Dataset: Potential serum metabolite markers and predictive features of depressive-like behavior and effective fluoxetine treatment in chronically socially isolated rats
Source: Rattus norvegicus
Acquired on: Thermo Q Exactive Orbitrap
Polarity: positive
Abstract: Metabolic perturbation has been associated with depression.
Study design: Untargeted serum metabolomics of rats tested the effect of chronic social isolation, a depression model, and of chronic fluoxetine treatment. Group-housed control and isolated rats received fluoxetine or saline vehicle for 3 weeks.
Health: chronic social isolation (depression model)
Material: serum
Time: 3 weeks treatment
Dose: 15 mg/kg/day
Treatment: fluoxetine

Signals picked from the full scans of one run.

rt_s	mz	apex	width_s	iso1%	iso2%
1262	115.0694	1.7e4	116	-	-
1265	74.0600	3.9e5	10	-	-
1265	190.9790	1.9e4	27	-	-
1268	103.0582	1.7e4	123	-	-
1268	384.3461	1.6e4	40	-	-
1282	72.0808	1.0e6	10	-	-
1282	130.1589	6.5e5	13	-	-
1282	132.1018	6.0e5	23	-	-
1282	114.0912	3.4e5	229	-	-
1282	132.9870	2.7e4	319	-	-
1282	165.1020	1.9e4	40	-	-
1282	172.9561	1.6e4	40	-	-
1285	74.0600	3.9e5	23	-	-
1285	89.0708	8.8e4	629	-	-
1285	238.0821	1.6e4	27	-	-
1288	60.0446	2.2e5	30	-	-
1288	83.0398	3.6e4	37	-	-
1288	196.1177	2.0e4	236	-	-
1288	257.3027	1.6e4	106	-	-
1288	165.0466	1.6e4	43	-	-
1288	282.2784	1.5e4	36	-	-
1292	95.0603	1.4e6	40	-	-
1292	355.1539	1.5e5	30	18	-
1292	100.1119	1.0e5	585	-	-
1292	180.0863	4.0e4	30	-	-
1292	83.0811	3.5e4	40	-	-
1292	127.0500	2.1e4	501	-	-
1292	77.0912	1.5e4	106	-	-
1295	118.0861	1.2e6	86	-	-
1295	84.0806	8.6e5	53	-	-
1295	130.1589	8.0e5	36	-	-
1295	123.0551	7.3e5	308	-	-
1295	132.1017	6.7e5	40	-	-
1295	125.0151	3.2e5	285	-	-
1295	141.1133	2.4e5	46	-	-
1295	520.5075	2.5e4	113	-	-
1295	152.0259	2.2e4	139	-	-
1295	238.1150	1.9e4	46	-	-
1295	134.0810	1.9e4	249	-	-
1295	155.9931	1.8e4	90	-	-
1295	344.2270	1.7e4	166	-	-
1295	238.0819	1.7e4	13	-	-
1295	103.0946	1.6e4	36	-	-
1298	224.0833	7.5e5	947	-	-
1298	228.2319	5.9e4	542	-	-
1298	182.0090	3.0e4	53	-	-
1298	123.0913	2.1e4	27	-	-
1298	99.0915	2.1e4	193	-	-
1298	225.1957	2.1e4	428	-	-
1298	164.9203	2.1e4	27	-	-
1298	153.1020	1.9e4	279	-	-
1298	84.0610	1.8e4	80	-	-
1298	133.0630	1.8e4	60	-	-
1298	105.9533	1.7e4	143	-	-
1298	148.0755	1.7e4	33	-	-
1301	90.0548	5.0e5	30	-	-
1301	84.0573	4.1e5	40	-	-
1301	146.0809	7.4e4	90	-	-
1301	371.3147	6.4e4	322	-	-
1301	238.0889	4.3e4	106	-	-
1301	239.0967	3.2e4	110	-	-
1301	164.1068	2.6e4	106	-	-
1301	222.0676	2.5e4	110	-	-
1301	173.1283	2.0e4	233	-	-
1301	164.0666	1.7e4	46	-	-
1301	259.0897	1.7e4	63	-	-
1301	92.1101	1.6e4	96	-	-
1301	202.1071	1.6e4	86	-	-
1305	226.0803	2.4e5	868	-	-
1305	127.0121	1.0e5	518	-	-
1305	239.1483	4.6e4	370	-	-
1305	163.1326	2.5e4	206	-	-
1305	139.1228	2.3e4	239	-	-
1305	144.1381	2.3e4	66	-	-
1305	113.9633	1.9e4	481	-	-
1305	223.1063	1.9e4	100	-	-
1305	164.9298	1.7e4	100	-	-
1305	192.1379	1.6e4	139	-	-
1305	239.0892	1.5e4	53	-	-
1308	83.0521	3.8e4	23	-	-
1311	127.0725	1.6e4	63	-	-
1311	384.3460	1.6e4	143	-	-
1315	60.0446	2.5e5	17	-	-
1321	77.0700	5.1e4	528	-	-
1321	136.1119	2.0e4	216	-	-
1325	84.0573	3.5e5	33	-	-
1325	83.0400	3.4e4	80	-	-
1325	75.0552	2.6e4	659	-	-
1328	105.0424	5.4e5	17	-	-
1328	202.1434	1.6e4	213	-	-
1331	90.0912	7.4e5	830	-	-
1331	174.1347	6.6e5	17	6	-
1331	132.1017	5.7e5	17	-	-
1331	90.0548	4.4e5	17	-	-
1331	151.0963	2.9e5	627	-	-
1331	141.1132	2.6e5	33	-	-
1331	88.1119	1.8e5	571	-	-
1331	75.0997	1.6e5	553	-	-
1331	134.0632	4.9e4	186	-	-
1331	123.0805	3.9e4	562	-	-
1331	157.1082	3.7e4	23	-	-
1331	193.1432	2.1e4	246	-	-
1331	175.1314	1.9e4	13	-	-
1331	184.1442	1.9e4	47	-	-
1331	112.1119	1.8e4	93	-	-
1331	128.0618	1.6e4	63	-	-
1331	210.1122	1.5e4	76	-	-
1335	130.1589	9.2e5	73	-	-
1335	144.9820	8.7e5	113	-	-
1335	123.0551	7.5e5	263	7	-
1335	195.1225	3.2e5	767	-	-
1335	125.0151	3.0e5	27	-	-
1335	61.0286	2.0e5	63	-	-
1335	166.1071	1.9e4	33	-	-
1335	172.0965	1.7e4	160	-	-
1338	286.2370	1.6e4	160	-	-
1345	83.0691	6.1e4	17	-	-
1348	320.2173	5.9e4	23	-	-
1348	257.3028	1.6e4	331	-	-
1351	105.0423	6.4e5	13	-	-
1351	132.1017	5.7e5	27	-	-
1351	90.0548	4.2e5	20	-	-
1351	102.0548	2.6e5	43	-	-
1351	60.0446	2.6e5	107	-	-
1351	101.0609	1.9e4	17	-	-
1351	145.0970	1.8e4	382	-	-
1351	165.0466	1.7e4	110	-	-
1355	118.0861	1.1e6	267	-	-
1355	83.0578	3.1e5	70	-	-
1355	141.1132	2.7e5	23	-	-
1355	392.2867	2.0e4	44	-	-
1355	133.0631	1.9e4	37	-	-
1355	182.1385	1.7e4	183	-	-
1355	149.0231	1.5e4	146	-	-
1365	61.0286	2.0e5	40	-	-
1365	178.1223	5.7e4	193	-	-
1365	251.1594	5.5e4	33	-	-
1365	83.0400	3.2e4	44	-	-
1365	101.0610	2.2e4	27	-	-
1365	140.0106	2.0e4	73	-	-
1365	210.1121	1.8e4	17	-	-
1365	276.1952	1.8e4	203	-	-
1365	238.1149	1.7e4	30	-	-
1365	87.0914	1.6e4	33	-	-
1371	108.0573	1.9e4	478	-	-
1375	125.0151	2.8e5	77	-	-
1375	141.1132	2.6e5	17	-	-
1375	171.1377	6.8e4	382	-	-
1375	152.0704	6.7e4	243	-	-
1375	172.0577	2.4e4	126	-	-
1375	134.0598	1.8e4	203	-	-
1375	178.9905	1.6e4	106	-	-
1378	181.1220	1.8e4	150	-	-
1378	184.1442	1.7e4	233	-	-
1381	238.0820	1.5e4	47	-	-
1391	75.0917	2.9e5	20	-	-
1391	61.0286	1.9e5	13	-	-
1391	101.0609	2.1e4	13	-	-
1391	153.0326	1.9e4	209	-	-
1391	112.0392	1.5e4	50	-	-
1395	88.0756	1.4e6	37	-	-
1395	104.1068	1.4e6	63	-	-
1395	72.0808	1.7e5	30	-	-
1398	83.0403	3.7e4	37	-	-
1398	121.9742	1.9e4	193	-	-
1398	206.1537	1.6e4	350	-	-
1401	64.0159	8.0e5	312	-	-
1401	84.0573	3.9e5	87	-	-
1401	140.0816	1.7e4	293	-	-
1405	105.0422	8.5e5	73	-	-
1405	132.1017	5.7e5	60	-	-
1405	212.1488	8.0e4	723	-	-
1405	232.1117	5.8e4	378	24	-
1405	101.0610	2.0e4	63	-	-
1405	164.9298	1.8e4	70	-	-
1405	416.3725	1.7e4	63	-	-
1405	210.0571	1.6e4	44	-	-
1405	112.1119	1.6e4	100	-	-
1408	84.0806	9.5e5	117	-	-
1408	102.0548	2.5e5	213	-	-
1408	168.1228	1.9e5	663	-	-
1408	83.0547	5.3e4	23	-	-
1408	152.0997	2.0e4	342	-	-
1408	238.0268	1.8e4	279	-	-
1411	74.0600	3.7e5	13	-	-
1411	72.0807	1.7e5	33	7	-
1411	388.3413	3.6e4	335	-	-
1411	228.0071	2.4e4	40	-	-
1411	204.1227	1.7e4	60	-	-
1411	223.1063	1.6e4	63	-	-
1415	61.0286	1.8e5	30	-	-
1415	391.2834	5.5e4	545	28	-
1415	277.2002	2.1e4	196	-	-
1418	84.0609	1.9e4	73	-	-
1425	116.0704	4.7e5	26	-	-
1425	141.1132	2.6e5	53	-	-
1425	135.0026	1.3e5	286	-	-
1425	158.0962	9.7e4	763	-	-
1425	97.0395	7.3e4	926	-	-
1425	270.9770	3.5e4	63	-	-
1425	187.1261	2.1e4	136	-	-
1425	83.0747	1.7e4	56	-	-
1425	151.0802	1.6e4	276	-	-
1428	102.0912	1.9e5	93	-	-
1428	83.0405	3.9e4	26	-	-
1431	238.0818	1.8e4	83	-	-
1431	121.1010	1.7e4	113	-	-
1435	100.0723	4.8e4	53	-	-
1435	115.0945	2.7e4	385	-	-
1435	83.0806	2.7e4	86	-	-
1438	256.2628	1.6e4	129	-	-
1444	88.0756	1.4e6	23	-	-
1444	104.1068	1.3e6	40	-	-
1444	132.1017	5.4e5	20	-	-
1444	83.0578	3.2e5	53	-	-
1444	60.0446	2.4e5	43	-	-
1444	394.2998	2.1e4	119	-	-
1444	242.1023	2.0e4	76	-	-
1444	149.0595	2.0e4	123	-	-
1444	167.9984	1.9e4	196	-	-
1444	96.0571	1.8e4	50	-	-
1444	195.1377	1.6e4	190	-	-
1448	144.9819	9.6e5	73	-	-
1448	84.0806	8.7e5	20	-	-
1448	130.1589	8.1e5	143	-	-
1448	190.9790	4.0e5	36	4	49
1448	114.0912	3.2e5	107	-	-
1448	125.0151	2.8e5	136	-	-
1448	141.1132	2.6e5	33	-	-
1448	61.0286	1.9e5	43	-	-
1448	194.9748	1.5e5	33	-	-
1448	204.9946	1.1e5	33	-	-
1448	199.1801	7.3e4	320	-	-
1448	206.9915	6.7e4	33	-	-
1448	83.0522	5.4e4	46	-	-
1448	413.2652	4.5e4	183	30	-
1448	496.3384	2.1e4	103	-	-
1448	238.1150	1.9e4	133	-	-
1448	372.3183	1.9e4	156	-	-
1451	208.9904	4.7e4	33	-	-
1454	105.0423	5.7e5	20	-	-
1454	132.1017	4.5e5	13	-	-
1454	74.0951	5.5e4	26	-	-
1454	149.9523	2.1e4	36	-	-
1458	84.0573	3.5e5	33	-	-
1458	74.0978	4.7e4	13	-	-
1458	146.9892	2.5e4	30	-	-
1458	216.0838	1.7e4	63	-	-
1461	74.0600	3.7e5	50	-	-
1464	72.0808	1.7e5	70	-	-
1468	84.0806	8.2e5	17	-	-
1468	90.0548	3.4e5	147	-	-
1468	89.0790	6.9e4	551	-	-
1468	83.0661	6.5e4	17	-	-
1468	155.9737	3.3e4	133	-	-
1468	239.0892	1.7e4	133	-	-
1481	88.0394	2.4e5	20	-	-
1484	104.1068	1.3e6	40	-	-
1484	61.0286	1.7e5	40	-	-
1484	202.1071	1.8e4	53	-	-
1484	202.1434	1.6e4	80	-	-
1488	84.0806	8.1e5	221	-	-
1488	132.1017	4.6e5	40	-	-
1488	84.0573	4.3e5	17	-	-
1488	74.0600	3.6e5	36	-	-
1488	240.1056	5.3e4	147	-	-
1491	240.1007	2.1e4	27	-	-
1497	133.0629	1.9e4	23	-	-
1501	83.0795	3.6e4	23	-	-
1501	101.0611	1.7e4	107	-	-
1504	72.0807	1.4e5	13	-	-
1504	96.0572	1.8e4	46	-	-
1507	83.0803	4.0e4	43	-	-
1507	133.0631	2.2e4	20	-	-
1507	234.9272	1.6e4	143	-	-
1511	141.1133	2.1e5	50	-	-
1514	132.1017	4.9e5	30	-	-
1514	72.0807	1.5e5	17	-	-
1514	148.9351	1.7e4	40	-	-
1514	362.1799	1.7e4	151	-	-
1514	89.0425	1.6e4	173	-	-
1517	286.2370	1.7e4	110	-	-
1521	83.0399	3.6e4	86	-	-
1528	84.0573	4.7e5	20	-	-
1528	114.0912	2.6e5	54	-	-
1528	141.1132	2.3e5	20	-	-
1528	83.0513	8.2e4	44	-	-
1528	83.0805	4.6e4	44	-	-
1528	96.0570	2.3e4	20	-	-
1528	300.2010	1.9e4	264	-	-
1538	74.0600	2.9e5	101	-	-
1538	67.0417	1.7e5	30	-	-
1541	130.1591	5.3e5	27	-	-
1541	112.0504	1.2e5	222	-	-
1541	61.0286	1.2e5	94	-	-
1541	83.0523	8.1e4	47	-	-
1544	116.0705	3.4e5	37	-	-
1551	61.0398	5.3e5	40	-	-
1554	132.1017	5.9e5	50	-	-
1554	116.0704	3.7e5	23	-	-
1554	141.1133	2.2e5	57	-	-
1554	72.0808	1.6e5	97	-	-
1554	201.9906	4.2e4	147	-	-
1554	157.0057	4.0e4	199	-	-
1554	209.9458	3.5e4	186	-	-
1554	133.0631	2.5e4	50	-	-
1554	230.2475	1.9e4	40	-	-
1558	83.0683	6.4e4	34	-	-
1558	100.0790	2.7e4	43	-	-
1561	175.9541	1.6e4	147	-	-
1564	84.0573	4.8e5	20	-	-
1571	67.0417	1.9e5	23	-	-
1571	96.0572	2.2e4	54	-	-
1571	223.1062	1.9e4	104	-	-
1574	165.1119	1.9e4	57	-	-
1578	61.0398	5.5e5	27	-	-
1578	60.0446	3.1e5	113	-	-
1578	259.0896	1.6e4	180	-	-
1581	83.0397	5.1e4	24	-	-
1581	98.9840	1.5e4	114	-	-
1588	104.1068	1.5e6	20	-	-
1591	130.1589	5.1e5	67	-	-
1591	83.0576	4.9e5	27	-	-
1591	88.0392	3.9e5	24	-	-
1591	130.0861	3.1e5	67	-	-
1591	67.0417	2.0e5	17	-	-
1591	106.0523	5.4e4	20	-	-
1591	67.0292	4.5e4	442	-	-
1591	133.0632	3.4e4	47	-	-
1591	96.0572	2.3e4	37	-	-
1595	84.0573	5.6e5	40	-	-
1595	151.0963	1.4e5	94	-	-
1598	83.0660	6.6e4	34	-	-
1598	60.0810	4.2e4	104	-	-
1598	127.0725	2.1e4	81	-	-
1605	64.0159	6.0e5	40	-	-
1605	61.0398	5.8e5	23	-	-
1605	67.0417	2.1e5	20	-	-
1605	183.0097	2.4e4	118	-	-
1605	102.0799	1.6e4	101	-	-
1608	88.0392	3.8e5	20	-	-
1608	90.0548	3.2e5	20	4	-
1608	83.0514	9.8e4	13	-	-
1608	106.0524	4.3e4	17	-	-
1611	83.0577	4.9e5	50	-	-
1611	60.0446	4.1e5	34	-	-
1615	74.0964	9.9e5	20	-	-
1615	165.9253	3.1e4	111	-	-
1618	61.0398	6.0e5	24	-	-
1618	100.0788	2.8e4	74	-	-
1618	80.0368	2.7e4	111	-	-
1618	95.0635	2.4e4	34	-	-
1618	240.1056	2.3e4	37	-	-
1618	223.8836	2.0e4	14	-	-
1618	195.9932	1.6e4	104	-	-
1622	83.0690	8.1e4	37	-	-
1622	106.0524	4.5e4	44	-	-
1622	83.0819	3.4e4	30	-	-
1622	328.9145	1.7e4	132	-	-
1628	60.0446	4.7e5	17	-	-
1628	88.0392	4.1e5	27	-	-
1628	83.0678	1.3e5	17	-	-
1628	83.0519	1.0e5	30	-	-
1628	83.0701	3.0e4	27	-	-
1628	80.0325	2.1e4	47	-	-
1628	222.1486	1.8e4	34	-	-
1628	137.9983	1.7e4	91	-	-
1635	116.0705	4.3e5	67	-	-
1638	132.1018	6.8e5	74	-	-
1638	79.0290	3.2e5	177	-	-
1638	67.0417	2.2e5	40	-	-
1638	61.0286	8.5e4	60	-	-
1638	86.0234	3.2e4	202	-	-
1638	104.0367	1.7e4	111	-	-
1638	191.9617	1.6e4	114	-	-
1642	144.9820	1.3e6	251	-	-
1642	146.9801	5.4e5	394	-	-
1642	64.0160	4.5e5	20	-	-
1642	72.0808	1.4e5	20	-	-
1642	180.0217	7.9e4	172	-	-
1642	192.9441	1.9e4	108	-	-
1642	222.0159	1.7e4	50	-	-
1645	136.9999	2.5e4	57	-	-
1645	105.9533	2.0e4	141	-	-
1655	84.0577	5.7e5	20	-	-
1655	116.0705	4.3e5	20	-	-
1655	141.1133	1.4e5	67	-	-
1655	83.0398	7.0e4	57	-	-
1655	133.0632	2.9e4	57	-	-
1658	83.0442	2.1e4	40	-	-
1658	183.9850	1.7e4	84	-	-
1662	61.0398	7.9e5	50	-	-
1662	83.0519	1.3e5	30	-	-
1662	83.0806	6.1e4	61	-	-
1662	226.0117	4.8e4	155	-	-
1662	186.9808	3.5e4	91	-	-
1662	96.0573	3.1e4	237	-	-
1662	112.0392	1.8e4	267	-	-
1662	140.0105	1.8e4	128	-	-
1665	118.0861	9.6e5	74	-	-
